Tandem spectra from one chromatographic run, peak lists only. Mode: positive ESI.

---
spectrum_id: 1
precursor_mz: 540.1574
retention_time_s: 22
mzs: [147.117,165.128,180.088,183.138,201.149,202.152,218.175,363.201,380.228,381.232]
intensities: [70,278,56,359,999,129,182,94,334,72]

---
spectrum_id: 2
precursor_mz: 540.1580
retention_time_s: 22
mzs: [147.117,165.128,180.087,183.139,201.150,202.152,218.175,363.202,380.229,381.231]
intensities: [70,270,54,381,999,136,206,108,363,75]

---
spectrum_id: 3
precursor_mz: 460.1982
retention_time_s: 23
mzs: [123.117,147.116,165.127,180.087,183.137,184.141,201.149,202.153,218.176,380.228]
intensities: [48,51,291,66,448,50,999,87,100,96]

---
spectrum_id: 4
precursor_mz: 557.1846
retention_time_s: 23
mzs: [165.128,183.139,199.170,201.149,202.152,218.176,363.202,380.228,381.232,460.186]
intensities: [237,333,67,999,130,263,132,570,130,158]

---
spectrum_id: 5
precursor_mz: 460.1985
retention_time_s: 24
mzs: [147.115,165.128,180.087,183.139,184.141,201.150,202.152,218.175,363.203,380.228]
intensities: [74,328,59,388,48,999,102,109,55,93]

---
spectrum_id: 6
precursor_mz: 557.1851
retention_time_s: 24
mzs: [165.128,183.139,199.170,201.150,202.152,218.176,363.201,380.229,381.231,460.185]
intensities: [224,329,66,999,133,280,106,562,120,171]

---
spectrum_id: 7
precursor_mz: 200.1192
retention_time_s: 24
mzs: [83.049,85.029,87.044,99.044,111.044,129.054,147.066,165.076,183.087,184.090]
intensities: [72,91,71,207,208,589,620,685,999,100]

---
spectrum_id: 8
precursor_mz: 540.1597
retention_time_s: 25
mzs: [147.117,165.128,183.139,201.151,202.153,218.176,363.202,380.229,381.232,460.185]
intensities: [49,199,279,999,107,172,102,393,71,43]

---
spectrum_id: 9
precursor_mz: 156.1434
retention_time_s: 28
mzs: [98.096,99.100]
intensities: [999,66]

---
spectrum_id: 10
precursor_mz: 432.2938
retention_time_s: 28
mzs: [89.059,133.086,177.113,221.139,253.107,265.166,327.202,371.227,415.255,416.257]
intensities: [267,487,311,97,39,43,52,44,999,239]

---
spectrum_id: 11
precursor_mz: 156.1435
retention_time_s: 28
mzs: [98.096,99.099,140.144]
intensities: [999,72,35]

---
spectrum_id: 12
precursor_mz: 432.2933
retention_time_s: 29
mzs: [89.059,133.085,134.090,177.112,221.139,327.201,371.228,415.254,416.257,417.261]
intensities: [283,501,46,312,111,60,47,999,251,44]

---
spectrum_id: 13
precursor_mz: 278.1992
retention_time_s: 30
mzs: [91.054,105.069,117.070,155.086,178.078,191.085,205.102,218.109,233.133,234.135]
intensities: [238,298,364,115,51,206,83,70,999,178]

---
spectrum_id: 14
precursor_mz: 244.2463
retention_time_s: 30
mzs: [72.080,156.139,157.141,173.166,227.212,228.217]
intensities: [100,999,71,166,859,87]

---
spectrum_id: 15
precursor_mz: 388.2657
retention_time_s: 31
mzs: [89.060,133.086,134.087,177.112,221.139,283.173,327.202,371.228,372.231,373.227]
intensities: [295,626,48,365,82,42,50,999,183,38]

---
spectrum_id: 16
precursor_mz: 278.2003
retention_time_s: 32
mzs: [91.054,105.069,117.070,155.086,179.086,191.086,205.102,218.110,233.134,234.137]
intensities: [240,286,309,120,61,215,81,72,999,176]

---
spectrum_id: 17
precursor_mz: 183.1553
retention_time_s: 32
mzs: [72.081,85.065,156.139,157.142]
intensities: [460,44,999,92]

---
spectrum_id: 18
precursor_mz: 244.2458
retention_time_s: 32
mzs: [72.080,156.138,157.141,173.165,227.212,228.214]
intensities: [90,780,73,181,999,117]

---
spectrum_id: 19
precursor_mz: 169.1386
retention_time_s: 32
mzs: [72.080,110.008,126.030,126.090,128.018,129.023,141.054,142.121,146.031,151.075]
intensities: [350,222,71,91,369,75,291,999,80,70]

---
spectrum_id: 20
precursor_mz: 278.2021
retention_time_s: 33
mzs: [91.054,105.069,117.070,155.086,179.086,191.086,205.101,218.109,233.134,234.137]
intensities: [179,217,227,97,49,159,57,55,999,153]

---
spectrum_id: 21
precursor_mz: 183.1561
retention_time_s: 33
mzs: [72.081,85.065,156.139,157.142]
intensities: [497,40,999,117]

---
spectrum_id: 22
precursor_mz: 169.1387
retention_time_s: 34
mzs: [71.050,72.081,109.028,110.007,126.091,128.017,141.053,142.123,143.126,146.030]
intensities: [135,243,73,168,196,296,214,999,72,148]

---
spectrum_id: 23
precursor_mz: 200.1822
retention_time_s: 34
mzs: [72.080,156.139,157.142,183.150,184.153]
intensities: [236,926,100,999,143]

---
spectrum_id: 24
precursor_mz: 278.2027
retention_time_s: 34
mzs: [91.054,105.070,117.070,155.086,179.086,191.086,205.102,218.110,233.134,234.137]
intensities: [172,203,221,91,51,157,59,54,999,150]

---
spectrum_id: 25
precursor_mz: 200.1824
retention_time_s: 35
mzs: [72.080,156.139,157.142,183.150,184.152]
intensities: [257,951,77,999,125]

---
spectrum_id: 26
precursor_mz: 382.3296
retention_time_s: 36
mzs: [156.138,183.150,184.152]
intensities: [211,999,134]

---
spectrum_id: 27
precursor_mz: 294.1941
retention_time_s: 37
mzs: [91.053,105.069,117.070,155.086,179.085,191.086,233.133,234.135,276.173]
intensities: [150,209,181,57,34,98,999,225,108]

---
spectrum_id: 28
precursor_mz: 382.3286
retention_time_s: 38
mzs: [72.080,156.138,183.150,184.152]
intensities: [34,193,999,122]

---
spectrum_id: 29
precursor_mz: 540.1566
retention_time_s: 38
mzs: [133.085,147.115,165.128,183.138,201.149,202.151,218.175,363.200,380.228,460.182]
intensities: [45,52,269,334,999,171,173,76,322,75]

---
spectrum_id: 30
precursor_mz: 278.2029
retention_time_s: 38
mzs: [91.054,105.070,117.070,155.086,179.085,191.086,205.102,218.109,233.134,234.137]
intensities: [198,232,258,93,61,167,64,59,999,143]

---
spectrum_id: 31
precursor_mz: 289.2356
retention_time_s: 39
mzs: [79.053,91.055,107.048,107.085,131.048,145.067,159.081,201.128,202.131,261.087]
intensities: [142,87,285,999,330,107,341,854,186,81]

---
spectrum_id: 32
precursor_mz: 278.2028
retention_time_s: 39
mzs: [91.054,105.069,117.070,155.086,179.086,191.086,205.102,218.109,233.134,234.137]
intensities: [197,233,263,106,55,170,62,62,999,147]

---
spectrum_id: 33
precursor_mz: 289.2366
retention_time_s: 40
mzs: [79.054,91.055,107.049,107.085,131.049,145.065,159.080,201.128,202.129,261.085]
intensities: [118,108,236,978,377,142,644,999,137,109]

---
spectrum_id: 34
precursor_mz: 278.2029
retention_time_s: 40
mzs: [91.054,105.069,117.070,155.086,179.086,191.086,205.101,218.109,233.134,234.137]
intensities: [193,232,258,102,61,166,71,59,999,143]

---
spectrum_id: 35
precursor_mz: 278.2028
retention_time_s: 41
mzs: [91.054,105.070,117.070,155.086,179.085,191.086,205.101,218.110,233.134,234.136]
intensities: [175,212,231,96,59,169,62,56,999,136]

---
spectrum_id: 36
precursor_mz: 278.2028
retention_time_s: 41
mzs: [91.054,105.069,117.070,155.086,179.086,191.086,205.101,218.110,233.134,234.136]
intensities: [174,226,236,100,57,167,62,63,999,151]

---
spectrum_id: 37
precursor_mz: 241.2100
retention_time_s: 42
mzs: [127.078,132.980,139.076,161.053,181.010,183.148,198.092,198.147,207.175,225.155]
intensities: [373,263,551,253,416,331,256,757,288,999]

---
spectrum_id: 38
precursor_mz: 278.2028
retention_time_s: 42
mzs: [91.054,105.070,117.070,155.086,179.085,191.086,205.102,218.110,233.134,234.137]
intensities: [192,241,256,100,60,169,61,63,999,151]

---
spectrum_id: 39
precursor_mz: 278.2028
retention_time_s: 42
mzs: [91.054,105.070,117.070,155.086,179.086,191.086,205.102,218.110,233.134,234.137]
intensities: [192,245,247,99,57,163,62,59,999,144]

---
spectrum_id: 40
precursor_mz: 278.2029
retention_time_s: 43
mzs: [91.054,105.070,117.070,155.086,179.085,191.086,205.102,218.109,233.134,234.137]
intensities: [165,204,211,86,45,147,54,51,999,143]

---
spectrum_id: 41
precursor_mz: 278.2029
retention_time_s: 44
mzs: [91.054,105.069,117.070,155.086,179.086,191.086,205.101,218.109,233.134,234.137]
intensities: [182,232,250,93,58,165,61,60,999,152]

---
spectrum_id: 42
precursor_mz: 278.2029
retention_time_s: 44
mzs: [91.054,105.069,117.070,155.086,179.086,191.086,205.101,218.110,233.134,234.137]
intensities: [199,218,246,104,58,169,66,56,999,150]

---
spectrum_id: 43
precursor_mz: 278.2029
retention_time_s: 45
mzs: [91.054,105.070,117.070,155.086,179.085,191.086,205.102,218.109,233.134,234.137]
intensities: [175,225,240,104,57,179,63,61,999,150]

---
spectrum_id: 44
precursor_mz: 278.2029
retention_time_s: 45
mzs: [91.054,105.070,117.070,155.086,179.085,191.086,205.101,218.110,233.134,234.137]
intensities: [175,216,229,95,52,160,60,54,999,146]

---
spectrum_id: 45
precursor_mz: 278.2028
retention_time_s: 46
mzs: [91.054,105.070,117.070,155.086,179.086,191.086,205.102,218.109,233.134,234.136]
intensities: [164,196,209,91,54,164,53,53,999,147]

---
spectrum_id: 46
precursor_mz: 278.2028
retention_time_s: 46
mzs: [91.054,105.070,117.070,155.086,179.086,191.086,205.101,218.110,233.134,234.136]
intensities: [182,212,215,95,57,164,62,53,999,148]

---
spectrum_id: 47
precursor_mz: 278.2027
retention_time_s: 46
mzs: [91.054,105.070,117.070,155.086,179.086,191.086,205.101,218.109,233.134,234.137]
intensities: [177,219,246,99,54,164,67,57,999,146]

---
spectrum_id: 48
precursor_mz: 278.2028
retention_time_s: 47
mzs: [91.054,105.070,117.070,155.086,179.085,191.086,205.102,218.109,233.134,234.136]
intensities: [173,194,225,87,50,151,54,46,999,151]

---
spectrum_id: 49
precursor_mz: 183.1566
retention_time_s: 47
mzs: [72.080,156.139,157.141]
intensities: [331,999,103]

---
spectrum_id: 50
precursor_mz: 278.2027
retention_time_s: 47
mzs: [91.054,105.070,117.070,155.086,179.085,191.086,205.102,218.109,233.134,234.136]
intensities: [187,232,259,100,60,169,65,60,999,157]

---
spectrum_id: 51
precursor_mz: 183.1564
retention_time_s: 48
mzs: [72.080,156.139,157.141]
intensities: [386,999,87]

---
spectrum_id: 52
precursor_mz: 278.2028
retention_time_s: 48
mzs: [91.054,105.070,117.070,155.085,179.086,191.086,205.101,218.110,233.134,234.137]
intensities: [179,224,256,106,51,171,62,57,999,150]

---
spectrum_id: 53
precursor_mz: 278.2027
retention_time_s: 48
mzs: [91.054,105.070,117.070,155.086,179.085,191.086,205.101,218.109,233.134,234.136]
intensities: [176,225,248,101,53,172,69,52,999,158]

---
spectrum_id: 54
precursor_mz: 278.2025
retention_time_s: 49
mzs: [91.054,105.069,117.070,155.086,179.086,191.086,205.101,218.110,233.134,234.136]
intensities: [177,226,237,99,60,155,60,57,999,151]

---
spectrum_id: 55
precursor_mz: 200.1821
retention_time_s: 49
mzs: [72.080,156.138,157.141,183.150,184.153]
intensities: [195,870,83,999,129]

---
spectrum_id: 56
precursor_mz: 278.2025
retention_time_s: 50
mzs: [91.054,105.070,117.070,155.086,179.086,191.086,205.101,218.110,233.134,234.137]
intensities: [205,255,253,107,63,181,68,56,999,160]

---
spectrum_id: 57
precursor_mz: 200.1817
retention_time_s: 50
mzs: [72.081,156.138,157.142,183.149,184.153]
intensities: [177,828,90,999,126]

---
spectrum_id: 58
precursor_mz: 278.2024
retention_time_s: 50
mzs: [91.054,105.070,117.070,155.086,179.086,191.086,205.101,218.110,233.134,234.137]
intensities: [215,243,273,109,57,182,60,61,999,172]

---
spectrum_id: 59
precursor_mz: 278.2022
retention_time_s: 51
mzs: [91.054,105.070,117.070,155.086,179.085,191.086,205.102,218.109,233.134,234.137]
intensities: [194,240,251,97,53,176,64,55,999,171]

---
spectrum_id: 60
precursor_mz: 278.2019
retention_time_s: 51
mzs: [91.054,105.070,117.070,155.086,179.086,191.086,205.102,218.110,233.134,234.137]
intensities: [166,206,226,98,48,153,58,47,999,160]

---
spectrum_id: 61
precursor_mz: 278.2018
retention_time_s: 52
mzs: [91.054,105.070,117.070,155.086,179.086,191.086,205.102,218.109,233.134,234.136]
intensities: [204,212,267,116,62,180,68,55,999,172]

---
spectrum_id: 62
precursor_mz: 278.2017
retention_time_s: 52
mzs: [91.054,105.069,117.070,155.086,179.086,191.086,205.102,218.110,233.134,234.136]
intensities: [213,248,280,115,66,192,59,64,999,180]

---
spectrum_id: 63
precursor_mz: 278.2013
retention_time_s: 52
mzs: [91.054,105.070,117.070,155.086,179.087,191.086,205.102,218.110,233.134,234.137]
intensities: [217,306,299,123,63,210,66,71,999,190]

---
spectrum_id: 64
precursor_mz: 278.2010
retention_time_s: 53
mzs: [91.054,105.070,117.070,155.086,179.086,191.086,205.102,218.109,233.134,234.137]
intensities: [205,271,280,114,62,196,64,61,999,190]

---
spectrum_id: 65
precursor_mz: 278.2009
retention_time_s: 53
mzs: [91.054,105.070,117.069,155.086,179.085,191.086,205.102,218.110,233.134,234.137]
intensities: [177,219,259,110,59,178,61,53,999,192]

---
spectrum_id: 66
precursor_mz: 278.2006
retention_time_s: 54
mzs: [91.054,105.070,117.070,155.086,179.086,191.086,205.102,218.110,233.133,234.136]
intensities: [233,301,293,115,73,197,71,64,999,178]

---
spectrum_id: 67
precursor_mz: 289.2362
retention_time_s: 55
mzs: [79.054,107.049,107.085,131.049,131.087,145.064,159.080,201.128,202.130,272.200]
intensities: [234,312,980,304,111,170,574,999,167,95]

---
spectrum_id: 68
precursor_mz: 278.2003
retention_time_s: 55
mzs: [91.054,105.070,117.070,155.086,179.086,191.086,205.102,218.109,233.133,234.137]
intensities: [233,275,306,112,60,177,75,62,999,166]

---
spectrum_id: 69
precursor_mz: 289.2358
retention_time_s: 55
mzs: [79.054,91.054,107.048,107.085,131.048,131.085,145.062,159.081,201.128,202.131]
intensities: [184,182,260,999,458,126,138,588,979,154]

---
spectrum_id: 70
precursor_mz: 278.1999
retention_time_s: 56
mzs: [91.054,105.070,117.069,155.085,179.085,191.086,205.102,218.109,233.133,234.136]
intensities: [220,273,313,107,48,177,83,51,999,165]

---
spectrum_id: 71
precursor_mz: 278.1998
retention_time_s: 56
mzs: [91.054,105.070,117.070,155.086,179.084,191.086,205.101,218.110,233.133,234.136]
intensities: [224,287,278,119,56,161,73,62,999,156]

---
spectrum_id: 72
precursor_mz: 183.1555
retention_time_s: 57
mzs: [72.080,85.064,156.139,157.141]
intensities: [410,31,999,100]

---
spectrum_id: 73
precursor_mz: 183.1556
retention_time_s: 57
mzs: [72.080,156.138,157.142]
intensities: [397,999,79]

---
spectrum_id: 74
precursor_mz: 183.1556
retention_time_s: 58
mzs: [72.080,85.065,156.139,157.142]
intensities: [408,41,999,107]

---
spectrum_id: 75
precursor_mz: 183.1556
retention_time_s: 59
mzs: [72.080,156.139,157.142]
intensities: [388,999,79]

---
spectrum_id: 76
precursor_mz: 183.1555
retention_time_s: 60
mzs: [72.081,85.064,156.138,157.142]
intensities: [421,35,999,96]

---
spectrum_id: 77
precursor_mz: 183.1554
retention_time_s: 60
mzs: [72.080,73.084,85.064,156.138,157.142]
intensities: [414,31,32,999,91]

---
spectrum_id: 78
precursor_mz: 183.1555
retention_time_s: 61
mzs: [72.080,85.064,156.138,157.142]
intensities: [388,34,999,91]

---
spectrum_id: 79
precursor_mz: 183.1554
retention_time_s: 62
mzs: [72.080,141.959,156.139,157.141]
intensities: [481,31,999,98]

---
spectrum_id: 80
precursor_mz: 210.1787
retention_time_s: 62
mzs: [100.097,121.100,138.127,150.934,165.136,168.949,175.093,175.146,186.956,192.100]
intensities: [306,166,999,781,149,619,154,204,166,141]

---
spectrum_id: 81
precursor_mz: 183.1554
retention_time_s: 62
mzs: [72.080,156.139,157.142]
intensities: [470,999,83]

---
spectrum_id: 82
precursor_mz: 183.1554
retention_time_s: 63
mzs: [72.080,85.065,156.138,157.143]
intensities: [436,56,999,91]

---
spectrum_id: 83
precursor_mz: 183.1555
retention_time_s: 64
mzs: [72.080,85.065,141.958,156.139,157.141]
intensities: [438,34,35,999,94]

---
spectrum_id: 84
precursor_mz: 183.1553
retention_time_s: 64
mzs: [72.080,85.064,156.138,157.141]
intensities: [454,43,999,113]

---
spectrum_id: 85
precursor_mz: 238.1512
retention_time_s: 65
mzs: [109.060,178.123,178.156,179.125,214.988]
intensities: [46,999,37,107,37]

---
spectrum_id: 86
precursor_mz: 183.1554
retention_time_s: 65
mzs: [72.080,85.063,141.958,156.138,157.141]
intensities: [420,38,30,999,97]

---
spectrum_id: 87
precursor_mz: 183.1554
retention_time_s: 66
mzs: [72.080,85.065,141.959,156.138,157.143]
intensities: [346,32,35,999,74]

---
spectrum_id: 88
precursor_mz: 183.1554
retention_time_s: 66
mzs: [72.080,141.959,156.138,157.140]
intensities: [355,31,999,95]

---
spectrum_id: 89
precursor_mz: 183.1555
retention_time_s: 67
mzs: [72.081,73.083,156.138,157.141]
intensities: [398,31,999,85]

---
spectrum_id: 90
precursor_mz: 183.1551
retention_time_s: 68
mzs: [72.081,85.063,141.959,156.138,157.142]
intensities: [368,37,47,999,84]

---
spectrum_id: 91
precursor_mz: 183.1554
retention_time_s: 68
mzs: [72.080,85.064,141.960,156.138,157.141]
intensities: [471,31,39,999,104]

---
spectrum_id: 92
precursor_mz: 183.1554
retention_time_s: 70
mzs: [72.080,85.065,137.132,156.139,157.141]
intensities: [468,48,36,999,116]

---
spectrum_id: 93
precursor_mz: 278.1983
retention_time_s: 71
mzs: [84.080,91.053,105.069,117.069,155.084,165.092,191.086,205.102,233.133,234.136]
intensities: [47,116,310,300,99,65,210,65,999,174]

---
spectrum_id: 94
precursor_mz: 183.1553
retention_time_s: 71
mzs: [72.081,85.064,137.133,141.957,156.138,157.142,159.969]
intensities: [443,51,37,45,999,110,33]

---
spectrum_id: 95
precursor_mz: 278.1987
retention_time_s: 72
mzs: [84.081,91.053,105.070,117.069,141.068,155.085,179.090,191.087,233.132,234.137]
intensities: [79,211,313,364,64,110,72,156,999,187]

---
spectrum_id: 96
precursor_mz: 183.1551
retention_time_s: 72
mzs: [72.080,137.131,141.958,156.139,157.142]
intensities: [439,61,58,999,87]

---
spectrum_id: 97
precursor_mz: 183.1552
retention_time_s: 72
mzs: [72.080,85.065,141.957,156.139,157.143,159.970]
intensities: [422,34,47,999,106,45]

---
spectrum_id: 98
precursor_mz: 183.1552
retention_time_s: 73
mzs: [72.080,85.064,137.132,141.958,156.139,157.143,159.972]
intensities: [419,57,36,54,999,83,36]

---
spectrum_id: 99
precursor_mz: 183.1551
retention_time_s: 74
mzs: [72.080,137.134,141.960,156.138,157.141,159.970]
intensities: [438,40,57,999,110,52]

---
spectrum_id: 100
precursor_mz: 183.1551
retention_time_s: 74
mzs: [72.080,137.132,141.958,156.138,157.143]
intensities: [337,35,43,999,57]

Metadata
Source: Euphorbia globosa
Instrument: Maxis II q-TOF
Preparation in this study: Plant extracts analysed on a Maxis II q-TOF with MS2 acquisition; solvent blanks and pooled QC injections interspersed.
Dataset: Various plant parts
